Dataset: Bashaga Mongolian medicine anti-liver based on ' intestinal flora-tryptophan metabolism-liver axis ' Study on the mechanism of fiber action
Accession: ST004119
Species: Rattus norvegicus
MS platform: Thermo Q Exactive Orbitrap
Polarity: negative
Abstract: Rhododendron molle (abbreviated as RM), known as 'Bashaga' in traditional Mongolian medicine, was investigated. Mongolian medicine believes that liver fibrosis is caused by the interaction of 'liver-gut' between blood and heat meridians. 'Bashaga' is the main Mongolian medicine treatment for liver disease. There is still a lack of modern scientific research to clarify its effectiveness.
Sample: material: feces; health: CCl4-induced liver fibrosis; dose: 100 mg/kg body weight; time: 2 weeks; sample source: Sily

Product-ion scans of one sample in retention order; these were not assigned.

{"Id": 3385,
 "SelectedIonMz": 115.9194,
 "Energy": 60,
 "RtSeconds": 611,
 "moz": [99.9244, 115.9193, 100.9245],
 "abundance": [100, 15, 5]}

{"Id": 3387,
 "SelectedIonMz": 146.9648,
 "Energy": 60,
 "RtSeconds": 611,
 "moz": [61.9869],
 "abundance": [100]}

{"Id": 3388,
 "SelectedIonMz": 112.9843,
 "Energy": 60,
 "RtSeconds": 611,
 "moz": [97.9299],
 "abundance": [100]}

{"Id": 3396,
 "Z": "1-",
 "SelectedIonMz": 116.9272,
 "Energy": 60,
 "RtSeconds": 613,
 "moz": [99.9243, 100.9244, 116.9271],
 "abundance": [100, 14, 10]}

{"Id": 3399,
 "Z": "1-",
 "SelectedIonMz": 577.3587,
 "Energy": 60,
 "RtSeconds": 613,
 "moz": [61.9869, 455.8154, 386.1119, 463.9893, 294.3665, 355.1820, 251.8722],
 "abundance": [100, 72, 71, 70, 67, 65, 63]}

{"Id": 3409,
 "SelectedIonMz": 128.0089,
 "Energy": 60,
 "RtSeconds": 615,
 "moz": [92.3415, 128.0090, 90.0681, 91.7954, 62.5251, 93.4020, 55.1152, 61.6374, 76.7041],
 "abundance": [100, 68, 60, 51, 46, 46, 42, 40, 40]}

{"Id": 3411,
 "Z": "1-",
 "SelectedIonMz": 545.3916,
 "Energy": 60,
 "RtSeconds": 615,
 "moz": [61.9869],
 "abundance": [100]}

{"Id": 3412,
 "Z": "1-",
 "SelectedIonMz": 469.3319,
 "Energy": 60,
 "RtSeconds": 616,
 "moz": [78.9575, 61.9868, 469.3290, 373.0789, 458.0857],
 "abundance": [100, 91, 82, 73, 70]}

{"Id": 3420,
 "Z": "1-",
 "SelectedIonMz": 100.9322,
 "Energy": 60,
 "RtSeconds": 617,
 "moz": [99.9243, 100.9245, 100.9321, 100.9595],
 "abundance": [100, 10, 7, 2]}

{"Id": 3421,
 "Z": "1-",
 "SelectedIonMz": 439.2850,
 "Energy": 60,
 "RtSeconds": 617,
 "moz": [149.0595, 78.9576, 121.0647, 115.9195, 99.9243, 327.3419, 100.9317, 174.0211, 104.8653, 159.0421],
 "abundance": [100, 81, 79, 56, 24, 16, 14, 13, 12, 11]}

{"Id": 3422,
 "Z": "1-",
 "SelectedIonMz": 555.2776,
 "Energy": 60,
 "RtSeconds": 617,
 "moz": [115.9193, 99.9243, 100.9321],
 "abundance": [100, 39, 27]}

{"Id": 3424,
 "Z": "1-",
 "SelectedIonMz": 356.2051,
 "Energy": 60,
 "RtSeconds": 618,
 "moz": [61.9869, 99.9244],
 "abundance": [100, 13]}

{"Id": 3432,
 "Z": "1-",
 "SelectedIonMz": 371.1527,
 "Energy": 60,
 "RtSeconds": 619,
 "moz": [115.9193, 99.9244, 100.9321, 61.9869, 116.9193, 116.9267, 337.2883],
 "abundance": [100, 44, 32, 23, 8, 5, 5]}

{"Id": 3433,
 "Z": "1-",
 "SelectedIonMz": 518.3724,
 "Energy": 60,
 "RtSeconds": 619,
 "moz": [61.9868, 170.5000, 104.1933, 162.4979, 83.1418, 203.7783, 73.3945],
 "abundance": [100, 76, 70, 69, 66, 64, 64]}

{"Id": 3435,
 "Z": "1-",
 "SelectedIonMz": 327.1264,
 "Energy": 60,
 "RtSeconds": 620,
 "moz": [99.9243, 116.9272, 115.9190, 100.9244, 103.9490, 198.9202, 100.9317],
 "abundance": [100, 99, 7, 6, 5, 4, 4]}

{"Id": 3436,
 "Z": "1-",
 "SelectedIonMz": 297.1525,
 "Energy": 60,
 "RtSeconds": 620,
 "moz": [183.0110, 119.0490, 79.9558, 155.0273],
 "abundance": [100, 71, 40, 5]}

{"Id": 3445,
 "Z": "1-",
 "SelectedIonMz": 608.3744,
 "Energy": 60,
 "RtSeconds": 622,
 "moz": [99.9245, 393.0806, 362.2280, 71.9556, 409.2227, 324.9374, 50.0191],
 "abundance": [100, 15, 15, 13, 13, 12, 9]}

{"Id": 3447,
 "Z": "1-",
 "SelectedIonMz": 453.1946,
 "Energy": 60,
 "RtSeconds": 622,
 "moz": [115.9193, 99.9242, 100.9319, 299.9479, 438.7103, 100.9380, 59.9934],
 "abundance": [100, 62, 37, 11, 10, 8, 7]}

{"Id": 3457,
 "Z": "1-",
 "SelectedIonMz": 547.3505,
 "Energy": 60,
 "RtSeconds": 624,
 "moz": [61.9869, 471.3822, 392.9192, 136.1745, 545.3174, 72.0160],
 "abundance": [100, 54, 47, 43, 40, 39]}

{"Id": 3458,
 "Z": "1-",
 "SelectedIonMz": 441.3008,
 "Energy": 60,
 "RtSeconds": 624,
 "moz": [149.0596, 96.9586, 121.0644, 99.9246, 258.0902, 65.0276],
 "abundance": [100, 52, 52, 16, 13, 11]}

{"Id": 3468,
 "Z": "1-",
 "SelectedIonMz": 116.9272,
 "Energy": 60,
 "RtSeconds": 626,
 "moz": [99.9243, 100.9244, 116.9271],
 "abundance": [100, 14, 11]}

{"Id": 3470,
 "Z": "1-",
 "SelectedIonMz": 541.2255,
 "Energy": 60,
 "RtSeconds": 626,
 "moz": [99.9243, 115.9191, 116.9271, 100.9243, 149.0585, 91.0973, 61.9869],
 "abundance": [100, 11, 8, 7, 5, 5, 4]}

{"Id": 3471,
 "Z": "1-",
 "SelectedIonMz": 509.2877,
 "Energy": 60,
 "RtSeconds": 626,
 "moz": [149.0594, 121.0644, 96.9585, 61.9868, 457.5439, 362.3077, 259.8065],
 "abundance": [100, 38, 37, 28, 28, 27, 23]}

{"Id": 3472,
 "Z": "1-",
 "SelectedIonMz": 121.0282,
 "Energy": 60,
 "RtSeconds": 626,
 "moz": [61.9869, 104.9600, 79.1320, 76.7775, 56.8868, 68.4458, 59.5453],
 "abundance": [100, 11, 11, 10, 9, 9, 9]}

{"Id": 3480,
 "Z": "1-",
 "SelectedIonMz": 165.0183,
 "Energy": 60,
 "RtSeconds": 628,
 "moz": [92.3409, 61.9869, 140.4336, 100.6487, 86.4344, 71.5305, 71.1438, 62.3481, 51.8728],
 "abundance": [100, 71, 44, 39, 34, 30, 30, 30, 28]}

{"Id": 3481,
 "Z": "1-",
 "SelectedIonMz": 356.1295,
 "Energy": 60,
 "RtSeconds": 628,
 "moz": [99.9243, 61.9868, 303.6716, 115.9191, 173.8621, 111.0812],
 "abundance": [100, 28, 5, 5, 5, 5]}

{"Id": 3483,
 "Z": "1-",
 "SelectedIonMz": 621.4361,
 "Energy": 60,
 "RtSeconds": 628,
 "moz": [390.4499, 480.5724, 262.9622, 99.9455],
 "abundance": [100, 94, 94, 80]}

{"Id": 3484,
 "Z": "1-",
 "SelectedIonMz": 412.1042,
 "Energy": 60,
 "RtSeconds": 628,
 "moz": [116.9270, 99.9243, 61.9870, 115.9192, 117.9275, 100.9322, 81.0336],
 "abundance": [100, 94, 28, 13, 10, 8, 7]}

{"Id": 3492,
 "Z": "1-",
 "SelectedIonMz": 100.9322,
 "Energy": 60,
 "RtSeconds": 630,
 "moz": [99.9243, 100.9245, 100.9321, 100.9596],
 "abundance": [100, 9, 7, 1]}

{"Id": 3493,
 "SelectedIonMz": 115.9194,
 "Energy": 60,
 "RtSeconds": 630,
 "moz": [99.9243, 115.9194, 100.9244],
 "abundance": [100, 14, 5]}

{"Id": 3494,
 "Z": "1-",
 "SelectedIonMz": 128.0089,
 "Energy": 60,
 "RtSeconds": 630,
 "moz": [82.0801, 96.0472, 75.9090],
 "abundance": [100, 95, 85]}

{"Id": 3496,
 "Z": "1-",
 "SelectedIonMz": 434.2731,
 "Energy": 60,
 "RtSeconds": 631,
 "moz": [108.0437, 97.1140, 53.8924, 107.9491, 90.9664],
 "abundance": [100, 98, 93, 93, 89]}

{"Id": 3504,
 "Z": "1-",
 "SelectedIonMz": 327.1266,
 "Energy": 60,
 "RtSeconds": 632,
 "moz": [99.9243, 116.9271, 115.9194, 100.9320, 245.2359, 204.8416, 61.9868, 58.0614],
 "abundance": [100, 99, 11, 7, 6, 6, 6, 5]}

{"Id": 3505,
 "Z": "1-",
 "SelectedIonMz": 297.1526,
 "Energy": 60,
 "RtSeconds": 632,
 "moz": [183.0110, 119.0488, 79.9558, 247.9598, 259.1136],
 "abundance": [100, 80, 38, 6, 5]}

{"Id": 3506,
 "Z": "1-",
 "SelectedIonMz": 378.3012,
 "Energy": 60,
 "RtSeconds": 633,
 "moz": [116.0702, 99.9243, 195.8843, 130.8715, 185.0754, 167.8273],
 "abundance": [100, 85, 54, 50, 46, 45]}

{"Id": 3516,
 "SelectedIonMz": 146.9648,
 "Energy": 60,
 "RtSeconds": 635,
 "moz": [61.9869],
 "abundance": [100]}

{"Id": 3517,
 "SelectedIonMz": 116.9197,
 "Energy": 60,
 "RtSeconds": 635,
 "moz": [99.9243, 100.9244],
 "abundance": [100, 15]}

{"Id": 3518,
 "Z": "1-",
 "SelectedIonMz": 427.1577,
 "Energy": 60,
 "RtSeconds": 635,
 "moz": [99.9244, 116.9269, 115.9195, 100.9320, 100.9245],
 "abundance": [100, 35, 29, 9, 9]}

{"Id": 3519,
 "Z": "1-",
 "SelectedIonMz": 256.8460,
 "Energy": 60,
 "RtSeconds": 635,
 "moz": [99.9242, 116.9274, 61.9867, 153.9528, 79.0181, 72.0647],
 "abundance": [100, 79, 8, 7, 6, 5]}

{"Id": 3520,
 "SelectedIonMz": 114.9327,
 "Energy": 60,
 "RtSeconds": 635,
 "moz": [99.9243, 97.9299],
 "abundance": [100, 7]}

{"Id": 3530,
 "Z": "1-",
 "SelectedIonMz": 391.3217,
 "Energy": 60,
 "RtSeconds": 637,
 "moz": [106.0983, 134.0286, 308.2858, 90.9795],
 "abundance": [100, 99, 98, 81]}

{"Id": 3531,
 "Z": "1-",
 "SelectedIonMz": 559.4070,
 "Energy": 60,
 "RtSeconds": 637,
 "moz": [61.9869],
 "abundance": [100]}

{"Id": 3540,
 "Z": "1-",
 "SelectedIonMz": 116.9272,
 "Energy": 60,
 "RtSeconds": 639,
 "moz": [99.9243, 100.9244, 116.9271],
 "abundance": [100, 16, 11]}

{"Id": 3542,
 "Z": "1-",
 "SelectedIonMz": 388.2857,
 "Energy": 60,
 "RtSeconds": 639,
 "moz": [61.9868, 164.1124, 72.0075, 74.9178],
 "abundance": [100, 69, 68, 62]}

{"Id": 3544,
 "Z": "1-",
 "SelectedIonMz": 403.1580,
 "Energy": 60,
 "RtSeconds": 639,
 "moz": [99.9242, 116.9271, 92.3434, 255.2178, 109.1730, 146.4344, 86.3299, 58.8425, 61.1386, 53.6610, 54.3185, 54.5389],
 "abundance": [100, 57, 39, 10, 9, 8, 8, 8, 8, 8, 7, 6]}

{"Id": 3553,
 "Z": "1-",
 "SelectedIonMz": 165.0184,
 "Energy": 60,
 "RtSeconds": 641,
 "moz": [92.3399, 92.3455, 61.9869, 115.6565, 68.8531, 99.7147, 78.1319, 107.2222, 71.1364, 72.7742, 91.3842, 82.8184, 68.0038, 60.0288, 54.4993, 54.5149],
 "abundance": [100, 88, 72, 45, 41, 38, 37, 37, 36, 35, 34, 34, 32, 31, 31, 30]}

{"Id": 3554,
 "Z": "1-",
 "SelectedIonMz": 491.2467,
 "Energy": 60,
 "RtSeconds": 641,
 "moz": [99.9244, 115.9193, 435.0752, 137.0232, 109.0281, 308.9015, 123.0070],
 "abundance": [100, 20, 6, 5, 5, 4, 4]}

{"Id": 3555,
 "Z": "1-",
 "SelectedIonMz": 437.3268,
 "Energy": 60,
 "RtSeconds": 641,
 "moz": [116.9270, 99.9239, 199.8527, 115.9193, 143.8888],
 "abundance": [100, 56, 34, 27, 25]}

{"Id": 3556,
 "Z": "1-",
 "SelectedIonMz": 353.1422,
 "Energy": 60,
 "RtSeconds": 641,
 "moz": [99.9243, 116.9272, 115.9193, 88.0387, 100.9242],
 "abundance": [100, 89, 15, 4, 4]}

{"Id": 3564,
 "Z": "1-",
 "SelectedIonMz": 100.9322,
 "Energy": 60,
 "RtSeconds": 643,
 "moz": [99.9243, 100.9244, 100.9321, 100.9592],
 "abundance": [100, 8, 8, 2]}

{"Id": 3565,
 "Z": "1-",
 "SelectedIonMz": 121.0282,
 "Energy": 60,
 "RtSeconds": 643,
 "moz": [61.9868, 92.3438, 54.4044, 60.4613, 75.5202, 52.6808, 89.4334, 80.8203],
 "abundance": [100, 20, 10, 10, 10, 10, 9, 9]}
